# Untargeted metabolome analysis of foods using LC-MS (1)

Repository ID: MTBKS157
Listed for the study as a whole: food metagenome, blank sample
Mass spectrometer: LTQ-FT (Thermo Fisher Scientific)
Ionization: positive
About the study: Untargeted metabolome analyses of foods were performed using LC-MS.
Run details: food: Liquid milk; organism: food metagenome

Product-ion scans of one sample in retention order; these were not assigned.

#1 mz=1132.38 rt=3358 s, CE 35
#m/z|Relative intensity (%)
811.4837|16.4
1084.7388|9.6
1111.8344|100.0

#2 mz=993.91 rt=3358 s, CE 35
#m/z|Relative intensity (%)
358.8510|8.3
631.2597|40.0
894.1538|100.0
908.2096|9.1
963.5573|51.0
966.6641|17.0
974.0247|65.1
976.6790|44.2

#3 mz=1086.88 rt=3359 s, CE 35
#m/z|Relative intensity (%)
470.4264|35.8
958.5682|17.6
970.7368|100.0
1006.3118|20.3
1020.9052|52.9

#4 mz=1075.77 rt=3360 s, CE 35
#m/z|Relative intensity (%)
1027.9910|57.7
1037.9722|100.0
1052.9429|78.3
1060.9517|26.1

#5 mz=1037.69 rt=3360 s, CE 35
#m/z|Relative intensity (%)
331.3322|19.8
441.4150|28.0
609.3453|11.6
632.9337|49.9
693.3712|73.8
705.0646|10.7
867.5137|32.5
868.4868|16.8
984.1958|37.4
987.3794|31.8
990.7832|66.3
995.7159|100.0
1008.9249|37.7
1019.9218|12.7

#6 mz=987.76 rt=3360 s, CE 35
#m/z|Relative intensity (%)
725.1392|13.8
782.9469|5.8
911.1326|27.2
923.7019|16.0
944.6714|12.2
946.7526|5.8
957.8700|37.6
963.7886|27.1
966.1516|35.1
968.1508|100.0
978.9650|8.3

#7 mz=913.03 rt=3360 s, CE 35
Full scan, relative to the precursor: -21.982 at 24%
#m/z|Relative intensity (%)
380.2938|5.5
492.3442|6.5
528.5999|4.6
550.1371|5.1
571.0497|10.7
594.3998|7.6
620.5628|5.8
657.5316|4.8
670.8383|18.1
725.6703|43.2
728.2190|6.9
741.0847|6.3
772.2862|6.1
813.1549|3.7
842.8967|21.2
855.3917|13.6
864.4872|100.0
877.1981|10.1
894.8242|15.7
898.0865|14.1
898.9301|17.4

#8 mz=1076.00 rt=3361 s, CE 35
#m/z|Relative intensity (%)
441.5102|8.1
442.6802|7.6
547.7433|40.5
640.1309|13.8
682.7338|18.2
730.6859|4.4
779.3203|18.2
786.3585|53.3
792.2955|27.4
826.3201|15.1
862.7689|8.3
898.7963|15.4
974.5608|26.4
1018.8966|13.8
1035.5367|34.4
1054.5681|100.0
1056.9578|20.2
1057.6467|9.2
1058.4434|11.5

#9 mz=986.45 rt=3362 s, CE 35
#m/z|Relative intensity (%)
489.4775|22.0
527.7063|48.5
654.4115|46.5
667.5153|32.6
677.9290|12.9
724.3734|28.9
725.2713|35.9
753.6868|25.0
754.4927|47.8
821.7859|15.8
863.3530|36.1
870.8564|16.7
895.6519|100.0
896.8821|23.3
898.9360|34.4
900.3658|43.1
923.6676|15.9
926.2300|13.4
929.3502|38.0
940.9647|38.0
943.8484|20.9
944.6284|59.6
957.1318|39.0
964.0693|76.4
964.9244|30.0
966.5831|60.1
967.8801|30.9
969.4678|49.8

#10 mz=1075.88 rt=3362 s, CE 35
#m/z|Relative intensity (%)
583.3304|37.5
742.4670|13.0
754.2729|100.0
786.4418|69.8
886.6051|23.3
898.7775|25.4
997.9404|99.8
1025.8068|39.4
1042.9385|87.2

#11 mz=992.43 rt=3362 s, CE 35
#m/z|Relative intensity (%)
425.4304|20.1
496.0764|10.9
521.1018|8.8
536.8846|7.9
574.7426|29.3
581.4792|11.3
678.0001|12.8
716.6202|13.0
732.8224|37.6
742.3950|25.2
820.1708|13.2
830.7107|12.6
851.8376|8.9
853.9250|12.4
865.7036|12.2
887.9298|46.3
906.0540|35.2
907.7677|8.0
915.0564|15.6
920.5569|17.7
933.6429|15.4
936.8727|100.0
954.0509|21.5
959.1748|70.9
961.0359|21.5
975.2032|81.3
977.3373|23.1
978.6650|12.2

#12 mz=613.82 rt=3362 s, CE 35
#m/z|Relative intensity (%)
357.9017|100.0
378.2027|25.0
403.4133|44.6
413.4169|38.6
541.5772|14.8
569.2296|59.3
577.4739|44.2
578.5283|12.4
595.1660|41.8
596.2012|20.2

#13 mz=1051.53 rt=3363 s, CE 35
#m/z|Relative intensity (%)
568.5482|39.8
608.2308|23.3
834.0776|48.2
872.5508|100.0
952.3080|96.0
984.9480|12.4
1039.9136|88.4
1041.7816|8.7

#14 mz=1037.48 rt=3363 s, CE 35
#m/z|Relative intensity (%)
537.5389|100.0
589.3406|36.4
600.3728|63.1
811.4371|36.2
942.5964|80.3
994.7551|37.4
1020.9088|25.0

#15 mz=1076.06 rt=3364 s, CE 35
#m/z|Relative intensity (%)
359.2200|36.0
479.0035|8.6
548.3813|45.2
550.8094|4.7
654.0482|16.4
702.1489|6.9
725.3009|26.2
731.0146|19.3
748.4918|37.4
915.0375|21.0
966.1627|74.2
1026.2007|52.0
1034.6182|26.4
1053.8575|98.3
1054.6357|100.0
1056.6638|28.6
1058.9207|33.9

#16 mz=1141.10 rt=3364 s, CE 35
#m/z|Relative intensity (%)
777.4430|3.6
898.9464|5.5
1035.1931|100.0
1138.5710|5.4

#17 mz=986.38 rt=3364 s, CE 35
#m/z|Relative intensity (%)
549.1015|19.5
557.7239|11.0
561.5544|20.6
626.5238|27.1
719.6626|16.2
731.6291|17.5
743.1375|22.5
754.4923|17.3
772.2184|45.3
801.6884|10.9
828.0269|11.7
844.5476|26.2
850.7344|14.3
856.2504|17.0
864.0208|33.2
867.6670|34.4
870.7902|16.8
875.5223|13.0
895.6021|16.7
920.6079|23.1
929.1642|18.7
936.8541|36.4
937.5256|19.2
961.8406|25.4
963.1831|32.8
966.7788|79.5
969.6489|100.0
970.8135|47.8

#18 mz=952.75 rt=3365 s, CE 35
#m/z|Relative intensity (%)
307.0333|36.5
342.2838|9.7
442.7136|32.9
462.5267|4.1
484.4680|16.9
623.9180|13.5
710.7849|4.1
737.3849|13.6
816.5555|10.6
858.5243|12.7
871.5806|20.3
884.7237|12.7
889.1469|18.4
903.7220|17.9
917.9342|21.1
922.8188|9.9
934.1458|100.0
937.3929|6.8
941.9391|12.4

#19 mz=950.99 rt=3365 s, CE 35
#m/z|Relative intensity (%)
492.1812|4.3
512.0123|18.9
550.4167|15.8
598.5974|4.0
614.9373|12.9
742.5043|11.1
764.4120|100.0
775.0120|3.9
778.3292|57.0
795.4582|27.9
825.0454|5.4
839.6617|3.6
841.9880|5.8
848.1321|12.5
862.8625|12.2
874.4522|6.6
876.2782|23.9
891.4599|30.4
892.0670|32.3
907.3251|8.6
910.2859|5.2
911.2726|17.0
927.9352|50.5
932.7785|11.7
936.3127|31.2
938.7832|23.0
942.2864|24.7

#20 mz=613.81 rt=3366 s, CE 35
#m/z|Relative intensity (%)
323.2274|26.0
332.2332|20.8
333.2462|25.2
361.8704|45.8
435.2704|35.3
501.3483|83.3
525.6281|19.3
545.1532|34.0
557.2352|47.9
573.5236|22.7
576.4759|33.5
594.9941|13.9
595.8390|100.0

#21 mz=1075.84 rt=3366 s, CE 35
#m/z|Relative intensity (%)
437.1639|10.7
441.4469|43.4
624.8288|31.2
654.3478|3.7
673.5009|6.4
675.9453|6.9
783.9841|6.0
785.5598|6.9
861.8932|10.1
936.0304|40.0
950.4128|15.8
991.2983|100.0
1024.7458|34.3
1032.3147|92.8
1054.7167|40.5
1056.1152|17.0
1063.7135|19.4

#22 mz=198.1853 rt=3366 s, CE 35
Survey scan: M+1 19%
#m/z|Relative intensity (%)
68.9351|18.7
80.9996|42.3
82.0123|18.7
83.0513|63.5
85.9475|15.4
92.9227|21.4
94.1018|8.8
96.9680|91.3
98.0199|14.6
99.9770|55.7
102.1182|14.2
107.0056|100.0
111.0721|75.9
114.0759|18.2
125.1666|4.8
128.0919|25.8
151.9231|5.2
157.0053|40.3
162.0985|6.8
163.0936|19.8
180.2088|96.6
183.1369|5.2

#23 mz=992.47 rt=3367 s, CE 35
#m/z|Relative intensity (%)
492.4825|14.5
527.3048|10.5
657.5159|12.5
671.8165|10.3
705.7694|21.8
746.0216|88.7
760.8773|24.2
811.9396|15.9
823.0667|10.6
828.6572|27.6
849.9089|37.1
851.1720|22.7
864.6600|12.6
875.9291|20.5
881.4547|77.2
883.9827|42.6
914.7975|91.1
918.2594|100.0
919.8837|20.8
922.7811|10.5
927.5990|9.8
949.7679|10.3
953.6438|77.6
956.4980|18.5
959.2380|52.3
969.0310|29.6
973.4912|55.4
975.7534|40.9

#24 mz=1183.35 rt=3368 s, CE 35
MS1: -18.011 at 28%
#m/z|Relative intensity (%)
520.7906|8.4
524.1987|8.2
600.5946|24.2
608.5085|10.3
625.6455|5.6
733.7866|20.7
742.3928|28.8
748.3142|15.8
791.0840|17.7
848.7068|2.9
855.6852|44.4
859.9041|41.0
865.5031|9.5
914.3461|9.5
958.5409|14.2
968.7990|13.0
1007.7502|35.6
1013.3966|20.9
1035.8448|11.7
1062.5054|74.3
1094.9261|5.5
1133.4391|30.4
1144.0277|21.0
1145.1268|5.6
1151.7749|18.1
1156.6561|6.3
1159.9839|100.0
1161.9279|21.3

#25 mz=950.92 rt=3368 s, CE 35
#m/z|Relative intensity (%)
323.0535|65.8
433.0256|26.3
463.2955|13.6
492.3669|34.5
583.6277|53.8
607.4728|41.2
616.1481|42.9
652.2270|63.7
658.2076|17.5
690.9681|100.0
725.3982|38.2
760.7244|10.7
770.6874|30.2
840.4472|29.2
852.4593|25.6
885.8222|14.6
888.5967|17.1
914.7877|53.2
925.3768|44.1
926.8359|73.4
933.2710|94.0

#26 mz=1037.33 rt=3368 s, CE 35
#m/z|Relative intensity (%)
515.3759|7.0
633.9278|10.3
639.2460|3.8
733.9272|5.8
742.6547|20.2
773.6468|15.0
858.7844|19.3
893.7991|10.0
925.9740|8.2
938.2397|6.0
940.8273|24.8
942.5958|33.9
943.3795|7.5
949.4158|16.5
971.6882|40.2
972.4061|13.8
974.6897|11.4
984.8101|92.5
988.4673|16.6
1006.8298|8.4
1008.0016|4.5
1008.9652|9.7
1010.7843|100.0
1018.7695|14.5
1021.6750|20.9
1022.3728|3.6
1023.6968|4.7
1034.6143|6.3

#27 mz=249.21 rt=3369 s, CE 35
#m/z|Relative intensity (%)
98.8544|2.5
101.0336|7.0
114.9023|35.4
116.8524|19.2
132.8334|2.4
162.8435|1.3
172.8840|100.0
174.9005|7.6
191.0823|8.0
192.8789|6.9
199.1439|2.3
207.2565|8.0
208.1459|3.1
208.8720|2.2
231.1556|13.5
237.1171|8.9

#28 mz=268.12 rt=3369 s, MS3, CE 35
#m/z|Relative intensity (%)
121.0114|1.1
212.1411|100.0
252.3208|4.9

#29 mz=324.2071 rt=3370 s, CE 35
#m/z|Relative intensity (%)
212.0722|2.8
268.1230|100.0

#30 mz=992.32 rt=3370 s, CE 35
#m/z|Relative intensity (%)
467.1431|12.2
583.5689|10.0
677.2563|27.8
730.7323|20.0
754.2917|12.3
821.3627|6.1
850.3900|69.0
854.3420|16.3
855.1565|26.7
866.4984|6.8
887.8019|53.2
888.6631|11.4
898.1721|10.3
932.4021|100.0
941.8550|62.0
963.3309|13.3
